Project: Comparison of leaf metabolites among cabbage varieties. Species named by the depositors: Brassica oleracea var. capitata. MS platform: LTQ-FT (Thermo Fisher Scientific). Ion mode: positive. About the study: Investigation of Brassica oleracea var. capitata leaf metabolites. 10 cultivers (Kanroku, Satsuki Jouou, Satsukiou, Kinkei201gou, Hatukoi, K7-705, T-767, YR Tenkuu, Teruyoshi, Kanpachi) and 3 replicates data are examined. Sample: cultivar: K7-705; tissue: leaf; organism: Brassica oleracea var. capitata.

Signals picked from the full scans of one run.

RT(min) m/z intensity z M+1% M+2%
20.66 510.111 1.8e4 - - -
20.66 249.206 1.5e4 - - -
20.66 371.145 1.5e4 - - -
20.66 640.286 8.8e3 - - -
20.74 818.914 2.2e4 - - -
20.74 309.997 1.5e4 - - -
20.74 198.185 1.3e4 - - -
20.74 207.159 7.6e3 - - -
20.77 224.185 2.1e4 - - -
20.83 609.291 4.2e4 - - -
20.83 811.919 3.9e4 - - -
20.87 224.185 2.0e4 - - -
20.87 308.000 1.9e4 - - -
20.87 610.273 1.8e4 1 34 -
20.87 359.753 1.1e4 - - -
20.87 811.440 9.2e3 - - -
20.90 324.207 1.4e4 - - -
20.90 294.264 1.4e4 - - -
20.93 381.035 3.0e4 1 22 -
20.93 198.185 1.5e4 - - -
20.93 834.407 1.1e4 - - -
20.98 382.029 2.1e4 - - -
21.01 249.206 2.4e4 - - -
21.04 473.201 2.2e4 - - -
21.07 839.216 2.3e4 - - -
21.07 495.113 1.2e4 - - -
21.07 142.097 8.4e3 - - -
21.11 1110.366 3.5e4 1 60 -
21.11 608.385 3.0e4 - - -
21.11 556.165 1.7e4 - - -
21.11 198.185 1.2e4 - - -
21.11 199.029 1.1e4 - - -
21.15 202.089 3.4e4 - - -
21.15 381.035 2.9e4 - - -
21.15 573.192 1.9e4 - - -
21.15 810.453 1.0e4 - - -
21.15 626.278 9.1e3 - - -
21.20 380.038 1.3e4 - - -
21.23 541.281 2.0e4 - - -
21.23 382.029 1.8e4 - - -
